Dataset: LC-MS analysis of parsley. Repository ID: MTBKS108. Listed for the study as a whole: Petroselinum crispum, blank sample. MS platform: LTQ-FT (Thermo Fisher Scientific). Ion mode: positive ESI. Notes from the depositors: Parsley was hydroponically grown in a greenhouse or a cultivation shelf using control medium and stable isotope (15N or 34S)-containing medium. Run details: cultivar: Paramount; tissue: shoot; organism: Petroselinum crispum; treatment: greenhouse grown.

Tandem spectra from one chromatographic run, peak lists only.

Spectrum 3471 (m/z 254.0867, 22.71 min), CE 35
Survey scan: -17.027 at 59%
[236.8070,100%] | [219.1003,69%] | [236.1849,56%] | [210.0876,17%] | [205.9961,7%] | [208.1425,6%] | [213.1005,5%] | [194.0392,4%] | [226.2548,3%] | [140.1423,3%] | [149.9817,2%] | [209.0547,2%] | [164.1822,2%]

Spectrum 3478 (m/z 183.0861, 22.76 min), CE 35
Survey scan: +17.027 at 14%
[164.9594,100%] | [146.9462,59%] | [141.9903,14%] | [129.0062,10%] | [166.0291,6%] | [68.8793,4%] | [98.9969,3%] | [110.8904,3%]

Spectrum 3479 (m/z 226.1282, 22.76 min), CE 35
[162.8772,100%] | [180.0244,22%] | [209.8356,10%] | [120.0016,6%] | [191.1434,5%] | [198.0722,4%] | [185.0797,3%] | [184.1189,3%] | [180.9836,3%] | [152.1017,3%] | [106.9802,2%]

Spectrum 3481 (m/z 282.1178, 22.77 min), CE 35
[149.9541,100%] | [264.1353,86%] | [266.1107,58%] | [200.0276,42%] | [236.1844,29%] | [272.7949,24%] | [246.1626,17%] | [265.2435,15%] | [173.9086,14%] | [253.0709,13%] | [238.0240,13%] | [164.1049,12%] | [246.9360,10%] | [192.8009,10%] | [255.0561,10%] | [129.8553,8%] | [237.0862,8%] | [253.9567,7%] | [219.1387,7%] | [267.1226,6%] | [226.1942,6%] | [166.9450,6%] | [152.0049,6%] | [190.0053,5%] | [81.0816,5%] | [241.0912,5%] | [267.8911,5%] | [223.0704,5%] | [109.1116,4%] | [172.1620,4%] | [165.9422,4%] | [132.1642,4%] | [130.8416,4%] | [161.1359,3%] | [225.2152,3%] | [201.9644,3%]

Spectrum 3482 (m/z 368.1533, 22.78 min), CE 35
[132.0771,100%] | [322.0629,26%] | [206.0036,20%] | [349.9670,19%] | [351.2463,12%] | [237.0843,12%] | [278.0024,8%] | [220.8799,6%] | [308.6984,6%] | [264.1317,6%] | [130.0804,4%] | [258.9920,3%] | [311.9652,3%] | [337.8724,3%] | [172.9896,3%] | [293.1409,2%] | [267.0883,2%] | [189.0851,2%] | [327.2655,2%] | [255.0870,2%] | [283.2572,2%] | [278.6987,2%] | [175.2100,2%]

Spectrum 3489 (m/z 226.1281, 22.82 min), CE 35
[208.9346,100%] | [208.2200,28%] | [162.9092,10%] | [179.9603,2%]

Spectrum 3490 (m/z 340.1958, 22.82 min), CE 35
[132.0705,100%] | [235.8739,49%] | [322.2324,47%] | [323.1893,11%] | [317.1233,11%] | [208.9154,9%] | [296.1000,8%] | [249.9214,7%] | [295.1559,6%] | [293.8593,6%] | [312.2540,6%] | [304.8430,6%] | [160.8939,6%] | [293.1869,5%] | [191.9726,5%] | [211.0600,4%] | [213.1779,4%] | [280.1766,4%] | [304.2233,4%] | [267.8246,4%] | [331.0634,4%] | [144.9349,3%] | [319.8166,3%] | [271.1278,3%] | [177.1490,3%] | [283.0846,3%] | [313.0614,3%] | [174.9914,2%] | [310.2792,2%] | [286.3034,2%] | [103.1352,2%] | [130.0251,2%]

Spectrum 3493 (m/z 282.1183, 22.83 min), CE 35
[150.0598,100%] | [266.1437,81%] | [264.1716,69%] | [265.2207,34%] | [199.9940,34%] | [246.1657,31%] | [235.9600,30%] | [239.9576,27%] | [238.1743,23%] | [263.3034,22%] | [254.2057,19%] | [237.1736,17%] | [153.0331,17%] | [241.2304,15%] | [148.8853,11%] | [247.0748,10%] | [176.9976,10%] | [156.0224,10%] | [260.9196,9%] | [252.2629,9%] | [220.0403,9%] | [233.9931,8%] | [249.1825,8%] | [173.9164,8%] | [204.1030,7%] | [219.0647,6%] | [218.1381,6%] | [232.8875,5%] | [167.0331,5%] | [220.7893,5%] | [250.0713,5%] | [267.8470,4%] | [147.1634,4%] | [198.1968,3%] | [138.0804,3%] | [235.0367,3%]

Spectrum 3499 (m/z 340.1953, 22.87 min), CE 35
[132.0446,100%] | [235.9305,59%] | [316.8348,29%] | [322.1909,17%] | [294.1869,15%] | [162.9910,15%] | [296.0021,14%] | [144.8665,13%] | [312.2380,12%] | [208.8403,9%] | [322.9393,9%] | [319.9072,8%] | [304.2816,7%] | [295.2331,7%] | [228.2776,6%] | [298.7161,5%] | [321.1673,5%] | [178.1248,5%] | [287.3474,4%] | [192.0807,4%] | [127.0671,4%] | [130.0551,4%] | [170.9932,3%] | [326.2653,3%] | [283.8464,3%] | [299.3532,3%] | [160.8616,3%] | [210.1446,2%] | [249.9313,2%] | [103.9557,2%]

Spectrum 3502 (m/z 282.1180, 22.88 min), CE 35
[149.9712,100%] | [266.0275,87%] | [264.0252,75%] | [199.9692,35%] | [263.3030,33%] | [235.9755,32%] | [245.2366,26%] | [199.0748,23%] | [237.0025,22%] | [266.9232,21%] | [173.8815,16%] | [241.0273,16%] | [268.0661,11%] | [219.0891,9%] | [208.1108,7%] | [169.8469,7%] | [192.1520,6%] | [137.8499,6%] | [261.1116,6%] | [125.9840,6%] | [247.3120,6%] | [222.1563,6%] | [167.0963,6%] | [122.1593,6%] | [95.0539,6%] | [129.0527,5%] | [130.0919,5%] | [179.8147,5%] | [196.1313,5%] | [123.1337,4%] | [120.9490,4%] | [198.0614,4%] | [120.0092,4%] | [180.8900,4%] | [255.0595,4%] | [194.1850,4%]

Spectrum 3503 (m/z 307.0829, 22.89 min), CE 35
[129.9871,100%] | [260.9453,13%] | [289.1489,9%] | [164.1013,9%] | [176.0382,7%] | [132.0221,4%] | [288.0897,3%] | [246.8008,3%] | [230.8784,2%] | [143.9864,2%]

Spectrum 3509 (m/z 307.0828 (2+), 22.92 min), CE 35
[355.1001,100%] | [298.6011,88%] | [129.9663,87%] | [484.0848,65%] | [275.5359,44%] | [269.6417,29%] | [242.5655,26%] | [538.1198,14%] | [409.1175,11%] | [260.9390,9%] | [164.0886,7%] | [381.0100,7%] | [289.1325,6%] | [243.2173,3%] | [485.1781,3%] | [466.2679,3%] | [231.1162,3%] | [176.0718,3%] | [177.1318,3%] | [356.2352,3%] | [288.3404,2%] | [132.0189,2%]

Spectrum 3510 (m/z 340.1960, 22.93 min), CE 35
[132.0443,100%] | [235.9193,58%] | [322.2444,20%] | [323.1440,13%] | [162.9034,10%] | [295.0408,9%] | [295.9032,9%] | [208.8052,9%] | [317.1422,8%] | [191.9814,8%] | [294.0915,8%] | [178.0200,6%] | [305.0680,6%] | [260.2155,5%] | [130.1342,4%] | [236.8267,4%] | [177.0675,4%] | [283.3175,3%] | [299.2902,3%] | [200.9015,2%] | [313.3031,2%] | [116.0242,2%]

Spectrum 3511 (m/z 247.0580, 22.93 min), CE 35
[229.0540,100%] | [228.2161,19%] | [232.0674,18%] | [201.0453,14%] | [133.8357,11%] | [187.0972,9%] | [204.9297,9%] | [120.8608,7%] | [230.1411,7%] | [159.0625,5%] | [238.1836,4%] | [152.9064,4%] | [190.8169,3%] | [156.0601,3%] | [147.8918,3%] | [138.8833,3%] | [109.0199,2%] | [145.0300,2%]

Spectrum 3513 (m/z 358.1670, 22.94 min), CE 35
[178.0043,100%] | [196.0839,83%] | [340.1982,24%] | [147.9601,19%] | [160.0439,16%] | [298.1414,9%] | [131.9160,6%] | [150.1269,5%] | [295.0012,4%] | [117.0356,3%] | [132.9680,2%] | [312.2053,2%]

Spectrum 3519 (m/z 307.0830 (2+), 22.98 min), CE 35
[355.1154,100%] | [129.9681,88%] | [298.5619,79%] | [484.1286,67%] | [275.6172,49%] | [269.6725,30%] | [242.6103,30%] | [538.1758,15%] | [409.1800,12%] | [260.7827,7%] | [380.9957,6%] | [299.2429,4%] | [164.0891,3%] | [289.1543,3%] | [485.2276,3%] | [466.1239,3%] | [176.0513,2%] | [230.9951,2%] | [178.9571,2%] | [356.1133,2%]

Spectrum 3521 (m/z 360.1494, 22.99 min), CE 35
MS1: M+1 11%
[325.0295,100%] | [198.1434,52%] | [343.3408,45%] | [179.0847,39%] | [180.1013,32%] | [288.6809,30%] | [315.7396,27%] | [258.1842,23%] | [270.0489,22%] | [324.2213,21%] | [197.1374,17%] | [148.0213,16%] | [178.0804,15%] | [287.2590,13%] | [285.9910,13%] | [295.0200,13%] | [184.0618,13%] | [159.8968,12%] | [272.1938,11%] | [254.2137,11%] | [306.9338,11%] | [350.7419,10%] | [296.0793,8%] | [195.9146,7%] | [115.0337,6%] | [271.0521,6%] | [216.0733,6%] | [237.2605,6%] | [182.1954,6%] | [163.0459,6%] | [151.1735,5%] | [232.2726,4%] | [121.9357,3%]

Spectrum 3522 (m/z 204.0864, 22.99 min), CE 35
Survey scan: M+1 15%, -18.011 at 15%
[167.9447,100%] | [186.0338,100%] | [145.0112,76%] | [59.9848,65%] | [125.9373,63%] | [113.9973,55%] | [163.0345,42%] | [187.0572,28%] | [137.9700,27%] | [143.9511,26%] | [156.0053,21%] | [85.0405,19%] | [95.9911,16%] | [162.1872,13%] | [84.0832,12%] | [180.9841,11%] | [96.9654,7%] | [127.0773,7%] | [150.0115,6%] | [158.0846,6%] | [147.0691,6%] | [176.1880,6%] | [160.0669,6%] | [189.0052,4%] | [182.8946,4%] | [109.9884,4%] | [108.9183,4%] | [172.2158,3%] | [148.1747,3%] | [134.0446,3%] | [98.9527,3%] | [98.0997,2%] | [132.9896,2%] | [108.0859,2%]

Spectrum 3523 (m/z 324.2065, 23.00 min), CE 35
[268.1625,100%] | [212.1009,3%]

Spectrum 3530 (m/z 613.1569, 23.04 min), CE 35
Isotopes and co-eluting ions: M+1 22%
[484.0947,100%] | [355.2087,80%] | [595.1970,20%] | [466.1728,5%] | [409.1420,4%] | [538.2156,2%]

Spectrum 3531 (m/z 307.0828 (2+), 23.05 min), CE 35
[355.1028,100%] | [298.6726,89%] | [129.9662,87%] | [484.1348,60%] | [269.6943,40%] | [275.6186,34%] | [242.6313,26%] | [485.1729,12%] | [276.3041,11%] | [538.1349,11%] | [178.9755,10%] | [356.0840,10%] | [409.1256,10%] | [380.9527,5%] | [130.9065,4%] | [176.1160,4%] | [539.3107,3%] | [288.9115,3%] | [261.1072,3%] | [357.1619,2%] | [260.4812,2%] | [162.0520,2%] | [466.2050,2%]

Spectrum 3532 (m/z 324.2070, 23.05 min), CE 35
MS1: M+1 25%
[268.1068,100%] | [212.1155,4%]

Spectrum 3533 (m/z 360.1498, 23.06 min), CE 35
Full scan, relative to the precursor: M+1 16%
[324.9108,100%] | [342.4232,71%] | [350.6987,54%] | [343.0671,49%] | [270.0644,42%] | [313.9066,29%] | [324.0145,26%] | [306.8055,23%] | [180.0159,18%] | [196.1893,18%] | [177.9380,16%] | [255.0965,14%] | [148.1152,11%] | [317.2794,11%] | [253.1418,10%] | [231.0445,9%] | [294.1489,7%] | [295.2019,7%] | [245.3006,7%] | [171.1439,7%] | [288.9535,6%] | [297.3533,6%] | [132.0977,5%] | [196.9142,5%] | [271.9418,5%] | [301.9832,4%] | [160.2026,4%] | [218.0223,4%] | [252.0979,4%] | [204.7645,3%] | [115.9641,3%] | [133.9724,3%] | [145.1313,3%] | [127.0548,3%] | [161.8807,3%] | [285.6902,3%]

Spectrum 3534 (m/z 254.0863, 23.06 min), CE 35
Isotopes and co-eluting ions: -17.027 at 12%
[236.1772,100%] | [219.0165,95%] | [236.9883,83%] | [218.1669,22%] | [210.1236,22%] | [151.1057,8%] | [208.0965,7%] | [206.1176,7%] | [176.0739,6%] | [193.9989,5%] | [139.9985,4%] | [209.1380,4%] | [164.0903,4%] | [212.0859,4%] | [150.0115,3%] | [180.0262,3%] | [197.1062,3%] | [196.0254,3%] | [226.0656,3%] | [248.0654,3%] | [152.0612,2%]

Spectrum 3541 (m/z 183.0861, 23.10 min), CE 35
[164.9376,100%] | [146.9514,61%] | [141.9905,15%] | [129.0204,11%] | [166.0631,4%] | [68.9345,3%] | [110.9506,3%] | [98.8984,3%]

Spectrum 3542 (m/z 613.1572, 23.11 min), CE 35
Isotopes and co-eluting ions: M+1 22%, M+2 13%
[484.2208,100%] | [355.1049,77%] | [595.2714,22%] | [466.2568,5%] | [409.1520,4%]

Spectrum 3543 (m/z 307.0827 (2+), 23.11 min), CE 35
[129.9386,100%] | [355.0903,95%] | [298.6717,91%] | [484.1342,73%] | [275.5105,44%] | [269.7005,36%] | [242.5645,23%] | [538.2115,14%] | [276.1329,13%] | [356.1705,11%] | [409.1624,11%] | [485.1228,10%] | [243.2277,7%] | [381.1004,5%] | [178.9859,4%] | [130.9860,4%] | [539.3176,3%] | [288.8669,3%] | [410.2369,3%] | [261.1132,3%] | [176.0602,3%] | [231.0106,2%] | [289.8617,2%] | [161.9364,2%]

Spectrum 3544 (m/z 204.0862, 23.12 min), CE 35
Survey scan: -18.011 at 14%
[168.0605,100%] | [186.0753,70%] | [125.9975,65%] | [59.9392,63%] | [113.9068,61%] | [144.9315,58%] | [163.0215,39%] | [156.0394,28%] | [144.0338,28%] | [138.0165,27%] | [187.0052,22%] | [95.9349,18%] | [162.0157,12%] | [180.9774,12%] | [150.0417,10%] | [84.9108,8%] | [158.0690,6%] | [127.0049,6%] | [175.9763,4%] | [146.8305,3%] | [99.0594,3%] | [98.0085,3%] | [115.8925,3%] | [160.0804,3%] | [148.1260,3%] | [110.0730,2%] | [96.9301,2%]

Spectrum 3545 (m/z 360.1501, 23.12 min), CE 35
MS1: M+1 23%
[324.7562,100%] | [342.3669,91%] | [341.3564,60%] | [343.1761,58%] | [324.0356,39%] | [198.0083,39%] | [162.9827,39%] | [178.0145,28%] | [306.6654,24%] | [270.2159,23%] | [314.3176,22%] | [329.3137,19%] | [330.0966,14%] | [222.8752,13%] | [288.8413,13%] | [271.8561,13%] | [210.8467,13%] | [345.0734,12%] | [288.0968,12%] | [294.2444,11%] | [180.1639,11%] | [227.8644,7%] | [254.2445,6%] | [300.8270,6%] | [133.0078,5%] | [159.8773,5%] | [185.1414,5%] | [275.2403,5%] | [257.0910,5%] | [147.0576,5%] | [216.9577,4%] | [283.3516,3%] | [126.9355,3%] | [165.8880,3%] | [273.2615,3%] | [131.0205,2%]

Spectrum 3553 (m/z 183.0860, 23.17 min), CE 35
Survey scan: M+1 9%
[164.9763,100%] | [147.0139,58%] | [141.9641,13%] | [129.0009,10%] | [165.9870,4%] | [110.9930,3%] | [98.9320,2%]

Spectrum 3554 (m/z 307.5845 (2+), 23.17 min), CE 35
[129.9160,100%] | [355.1079,99%] | [298.6824,97%] | [484.1341,68%] | [275.6775,52%] | [242.6635,40%] | [269.6682,37%] | [538.1337,17%] | [356.0423,13%] | [485.1729,13%] | [409.0963,12%] | [179.0431,7%] | [381.0176,5%] | [539.2299,4%] | [260.8756,4%] | [466.2054,4%] | [131.0132,4%] | [176.1121,3%] | [161.9893,3%] | [299.7440,3%] | [289.2785,2%] | [231.1549,2%]

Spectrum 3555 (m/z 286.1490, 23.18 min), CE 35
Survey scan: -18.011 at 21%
[269.0601,100%] | [268.2033,40%] | [123.9864,14%] | [106.9332,11%] | [258.1554,10%] | [240.0815,10%] | [123.0718,9%] | [243.2671,7%] | [271.2324,6%] | [241.1564,6%] | [252.9311,5%] | [226.2068,5%] | [225.1668,5%] | [198.0199,4%] | [169.1878,4%] | [196.8408,3%] | [156.1194,3%] | [266.9865,3%] | [155.0921,3%] | [171.0477,3%] | [159.0553,3%] | [218.1671,3%] | [248.1278,2%] | [250.9828,2%] | [141.9384,2%] | [162.9716,2%] | [189.1076,2%] | [272.1341,2%]

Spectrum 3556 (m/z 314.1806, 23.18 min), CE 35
[296.1822,100%] | [269.0604,88%] | [106.9991,77%] | [279.1331,53%] | [297.0233,39%] | [131.9423,21%] | [271.1219,19%] | [300.1932,17%] | [268.1093,15%] | [273.0887,9%] | [272.3375,7%] | [261.2408,6%] | [285.2165,6%] | [270.0650,5%] | [283.9525,4%] | [304.8125,4%] | [232.8626,3%] | [239.0855,3%] | [244.2403,3%] | [283.1534,3%] | [252.7932,3%] | [136.1288,3%] | [217.1470,3%] | [215.0598,2%] | [199.9015,2%] | [179.8782,2%]

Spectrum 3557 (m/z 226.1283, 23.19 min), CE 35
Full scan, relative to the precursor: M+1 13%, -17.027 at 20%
[208.9669,100%] | [208.1624,32%] | [162.9147,10%] | [180.0203,5%] | [180.9939,2%]

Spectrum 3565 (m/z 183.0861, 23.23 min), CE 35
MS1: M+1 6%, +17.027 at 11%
[164.9466,100%] | [146.9902,58%] | [141.8946,14%] | [128.9722,10%] | [166.0628,6%] | [68.9413,4%] | [111.0299,3%] | [137.1040,3%] | [98.9933,2%]

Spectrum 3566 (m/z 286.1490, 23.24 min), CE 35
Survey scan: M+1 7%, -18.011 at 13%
[268.8661,100%] | [268.1476,16%] | [106.9984,13%] | [124.0232,5%] | [271.1033,5%] | [225.2298,3%] | [123.0388,2%]

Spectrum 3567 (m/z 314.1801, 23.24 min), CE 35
[268.9931,100%] | [296.1609,91%] | [106.9828,90%] | [297.0273,47%] | [134.9495,35%] | [278.9962,32%] | [132.0715,16%] | [270.7893,15%] | [286.2846,14%] | [268.2163,9%] | [254.9080,7%] | [300.2300,7%] | [254.2412,5%] | [271.9383,5%] | [299.0669,5%] | [116.9834,4%] | [176.2140,4%] | [273.0139,4%] | [129.8533,3%] | [304.9584,3%] | [154.1723,3%] | [232.9131,3%] | [243.9572,3%] | [248.2014,3%] | [173.1816,3%] | [225.0318,2%] | [227.0556,2%] | [196.8292,2%] | [202.1853,2%] | [215.0478,2%] | [182.9607,2%]

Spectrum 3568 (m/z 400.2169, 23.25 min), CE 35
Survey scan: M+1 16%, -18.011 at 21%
[131.9632,100%] | [269.0189,10%] | [381.9851,3%] | [238.1070,3%] | [382.8708,2%]

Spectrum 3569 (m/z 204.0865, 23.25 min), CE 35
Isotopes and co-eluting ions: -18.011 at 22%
[167.9490,100%] | [185.9704,86%] | [59.9491,71%] | [145.0079,62%] | [113.9767,57%] | [162.9771,55%] | [125.9188,54%] | [143.9963,42%] | [187.0517,28%] | [95.9025,24%] | [138.0197,24%] | [156.0759,22%] | [84.8867,18%] | [158.0435,15%] | [162.1297,13%] | [180.9513,12%] | [126.9480,11%] | [148.0016,6%] | [83.9091,6%] | [159.9277,5%] | [110.0197,5%] | [150.0259,4%] | [173.0876,4%] | [134.0161,4%] | [176.1541,4%] | [82.9436,3%] | [95.0702,3%] | [147.1030,3%] | [97.0050,3%] | [99.0042,3%] | [98.1116,2%]

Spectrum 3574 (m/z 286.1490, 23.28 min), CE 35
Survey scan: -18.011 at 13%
[268.9139,100%] | [268.2416,26%] | [106.9136,15%] | [123.9992,9%] | [123.0645,7%] | [271.0430,6%] | [240.1793,5%] | [147.1776,4%] | [276.8123,4%] | [258.1535,4%] | [270.1724,3%] | [222.8555,3%] | [243.3008,3%] | [257.2362,3%] | [175.0651,3%] | [272.8802,3%] | [242.2720,2%] | [170.0682,2%] | [189.0412,2%]
